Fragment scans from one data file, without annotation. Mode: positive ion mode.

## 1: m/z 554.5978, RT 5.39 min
133.0040 10
148.0655 10
163.9322 9
171.0050 10
268.2990 100
287.3044 13
428.7755 10
554.5926 29

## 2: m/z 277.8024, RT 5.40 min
58.0837 30
71.0852 46
78.0496 34
79.0046 30
84.0766 34
109.0419 42
175.0994 38
269.7888 41
277.8021 100

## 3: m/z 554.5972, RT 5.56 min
186.8129 7
248.8338 8
259.8699 8
268.2987 100
287.3054 13
334.6605 7
338.8912 7
352.7522 8
355.6607 7
403.9252 10
496.8037 8
542.6906 8
543.2141 10
554.5974 29

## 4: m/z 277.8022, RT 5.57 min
50.0697 47
135.0666 59
199.2286 59
203.0430 59
243.2910 67
269.2894 79
277.8028 100

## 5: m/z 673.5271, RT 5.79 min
52.2232 5
89.8539 5
91.2940 8
97.2408 5
168.1204 6
184.0726 100

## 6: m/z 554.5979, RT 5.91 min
227.7358 11
268.2989 100
287.3045 13
554.5939 24

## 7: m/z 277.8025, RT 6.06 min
90.0980 18
117.0870 20
156.1745 21
277.8013 100

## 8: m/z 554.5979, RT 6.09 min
56.0631 19
149.1587 17
205.2229 16
223.0635 21
268.2971 100
287.3039 28
358.1285 18
510.6685 17
538.4825 17
554.5936 51

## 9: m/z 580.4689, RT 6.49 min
51.4131 15
52.8618 17
57.3313 15
78.4456 16
83.4687 19
103.8225 17
104.1069 100
123.4073 17
179.0591 19
328.6246 22
580.4629 96

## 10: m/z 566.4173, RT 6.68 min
50.3491 21
61.3317 25
84.5125 24
108.3258 29
136.5560 29
252.4581 35
425.3970 100
534.7480 35

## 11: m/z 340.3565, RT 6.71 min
110.0665 18
229.7470 19
249.1681 20
340.3556 100

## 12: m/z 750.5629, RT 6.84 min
132.7377 4
150.4007 4
184.0728 100
241.2419 5
750.5521 8

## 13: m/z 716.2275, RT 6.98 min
184.0723 70
237.0788 55
355.0685 100
355.6965 46
429.0853 75
458.0447 47
474.3032 45

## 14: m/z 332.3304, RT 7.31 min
65.0180 6
75.9995 7
149.0595 31
203.1266 11
259.1899 13
293.7324 7
314.3216 7
329.8735 8
332.3299 100

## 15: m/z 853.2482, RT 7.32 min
299.0614 27
300.0586 27
301.0570 35
355.0694 70
356.0691 53
357.0669 74
358.0667 44
360.0267 35
371.1008 36
430.0880 29
575.4998 37
576.5034 100
690.8678 31
811.7854 27

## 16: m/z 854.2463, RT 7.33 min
60.8989 18
71.9580 24
165.9214 24
178.1329 24
223.0641 35
262.7216 27
299.0558 24
355.0688 49
356.0678 74
357.0673 100
358.0664 30
359.0658 39
431.0832 29

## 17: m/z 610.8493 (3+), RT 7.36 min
132.5258 6
197.6331 8
217.7557 9
218.9421 100
232.4455 8
470.5551 12
837.0433 12
1276.1902 14
1424.6605 17
1512.5642 16

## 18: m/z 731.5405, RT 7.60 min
94.9625 10
184.0726 100
330.9131 10
358.0860 11
437.5304 11

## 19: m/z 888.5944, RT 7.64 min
64.8915 10
71.0853 20
194.1851 14
408.9833 14
601.0174 16
611.5417 100
782.7864 15

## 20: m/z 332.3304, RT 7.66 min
102.9146 7
109.8774 7
129.9046 6
149.0586 36
203.1268 11
258.9198 8
259.1896 8
332.3302 100

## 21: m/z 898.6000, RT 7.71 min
69.8930 5
75.9752 5
97.1008 6
157.9239 6
211.2411 6
381.2989 100
399.4335 8
621.5431 18

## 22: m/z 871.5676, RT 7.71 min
65.0950 51
75.0023 51
105.9805 59
117.0559 62
337.9652 78
381.7881 72
411.6911 67
611.5372 100

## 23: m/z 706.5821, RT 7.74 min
184.0728 100
185.0765 28
186.0772 23

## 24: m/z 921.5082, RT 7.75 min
97.9739 15
442.1140 17
666.4761 54
679.4497 20
725.5521 100

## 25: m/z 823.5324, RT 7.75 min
69.8940 13
70.9545 16
71.9237 18
155.8656 17
277.3141 18
302.9197 17
410.4339 21
542.4860 55
666.4842 81
725.5560 100

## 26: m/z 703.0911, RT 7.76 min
184.0727 100

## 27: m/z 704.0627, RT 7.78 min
184.0728 100
185.0763 10

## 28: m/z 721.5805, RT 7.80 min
184.0729 100
721.5700 4

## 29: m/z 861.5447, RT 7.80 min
80.0077 20
133.0577 25
313.2730 56
421.9641 25
601.5134 100
674.3320 25

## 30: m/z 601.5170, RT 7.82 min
56.3087 84
57.1702 72
64.9322 86
67.3448 85
68.5779 75
78.2693 82
83.4077 97
122.2749 88
162.2436 94
198.9751 98
240.1232 100
307.4293 98

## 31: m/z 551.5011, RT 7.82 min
78.0888 29
152.0687 24
230.2617 30
551.4990 100

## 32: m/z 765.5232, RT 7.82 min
184.0728 100
185.0768 10
424.7136 4
426.8712 5
624.4999 21

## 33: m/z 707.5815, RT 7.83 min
184.0728 100
185.0762 15

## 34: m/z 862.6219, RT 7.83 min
126.9821 12
264.2675 100
267.7864 12
360.2326 11
502.4955 17
513.5070 13
520.5057 63
635.5194 12

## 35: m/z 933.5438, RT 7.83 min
96.4411 21
135.1937 22
197.7434 21
217.7078 23
283.0171 100
409.6455 22
518.6248 25
933.5374 33

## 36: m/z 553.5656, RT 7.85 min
75.0966 2
85.1164 2
252.2695 8
318.9438 2
340.3203 7
461.5286 2
481.6981 3
497.7101 3
553.5652 100

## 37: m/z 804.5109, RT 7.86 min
184.0728 100
706.5377 17

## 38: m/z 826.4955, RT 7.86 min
98.9569 16
146.9813 31
184.0722 20
303.0537 17
310.8729 18
545.4487 49
646.8501 20
669.4430 64
728.5178 100

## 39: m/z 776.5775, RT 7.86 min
184.0728 100
776.5780 7

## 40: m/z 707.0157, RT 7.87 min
184.0727 100
185.0762 8

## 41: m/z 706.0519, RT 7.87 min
184.0728 100

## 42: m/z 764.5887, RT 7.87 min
184.0728 100
706.5317 8

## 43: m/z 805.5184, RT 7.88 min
67.0501 6
68.0990 7
184.0727 100
185.0763 11
385.3304 8
707.5344 22

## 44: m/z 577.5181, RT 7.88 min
90.0241 13
183.1030 12
331.1456 14
495.0162 15
577.5155 100

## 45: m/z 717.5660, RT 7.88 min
86.0963 7
146.9815 11
184.0728 100
217.7722 4
264.2676 27
265.2704 15
315.9516 4
519.4947 19
537.5046 20
541.8383 5
545.4507 11
669.4398 12
706.5360 11

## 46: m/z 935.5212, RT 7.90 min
389.3575 11
439.3420 12
543.1713 13
577.5182 100

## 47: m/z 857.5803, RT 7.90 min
67.0452 5
142.1165 5
251.2203 5
577.5150 9
578.5196 58
579.5217 57
580.5271 100

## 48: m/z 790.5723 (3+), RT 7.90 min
172.5260 4
184.0726 100
237.0780 4
299.0596 6
355.0710 6
429.0874 7
788.1886 6
790.5738 42
1002.7184 7
1064.3035 8

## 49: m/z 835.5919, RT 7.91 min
63.9447 6
86.9539 8
184.0729 100
185.0766 34
186.0774 15
399.8961 9
459.9833 8
626.5604 9
835.5817 12

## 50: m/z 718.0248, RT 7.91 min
77.9323 6
135.1604 5
184.0726 100
184.8169 6
215.1642 5
244.1721 6
264.2675 22
265.2710 20
375.4050 6
431.8471 7
514.1992 7
519.4905 13
537.5076 8
538.5035 8

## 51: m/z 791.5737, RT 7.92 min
184.0727 100
185.0768 17
285.0413 8
313.1999 7
318.8503 7
324.7374 7
355.0710 7
411.8172 8
514.4194 7
684.7977 8

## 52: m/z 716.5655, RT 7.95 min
53.0598 11
63.0535 9
154.8305 11
160.8823 11
184.0725 100
212.1318 10
231.8813 11
237.9399 12
265.2713 23
381.4390 14
397.6537 12
520.4933 21
547.8832 13

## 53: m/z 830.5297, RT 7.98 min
167.8066 5
184.0728 100
188.1313 5
316.3466 5
732.5518 20

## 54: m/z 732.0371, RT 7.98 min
184.0727 100

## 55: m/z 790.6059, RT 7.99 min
83.8719 4
94.1260 6
125.0211 5
184.0728 100
219.2203 6
480.0500 5
732.5493 11

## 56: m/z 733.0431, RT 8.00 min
184.0728 100
185.0763 11

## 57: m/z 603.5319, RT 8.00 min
79.9535 33
99.0763 33
124.1476 35
196.8243 46
229.1925 38
271.9119 42
350.3499 47
431.7390 39
443.0050 45
603.5296 100

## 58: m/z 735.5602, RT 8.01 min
184.0729 100
185.0764 38
186.0773 28
735.5612 11

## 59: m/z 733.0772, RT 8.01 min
184.0726 100
185.0761 11

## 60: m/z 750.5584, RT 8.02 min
59.9321 4
75.0079 4
184.0731 100
272.1710 5
380.1418 6
391.8608 5
500.2017 5
750.5622 30

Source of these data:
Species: Homo sapiens
Mass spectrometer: Thermo Q Exactive Orbitrap
Study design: Lipidomics of CWR22res prostate cancer cells comparing empty-vector control with THEM6 overexpression. Part of a study of how THEM6 shapes lipid remodelling, especially ether lipids, in castration-resistant prostate cancer. Each line was run in three biological replicates with three injection sets.
Material: prostate cancer cells
Extract: butanol-methanol 1:1
Strain: CWR22res
Genotype: empty vector control
Sample: condition: CWR22res_EV
Title: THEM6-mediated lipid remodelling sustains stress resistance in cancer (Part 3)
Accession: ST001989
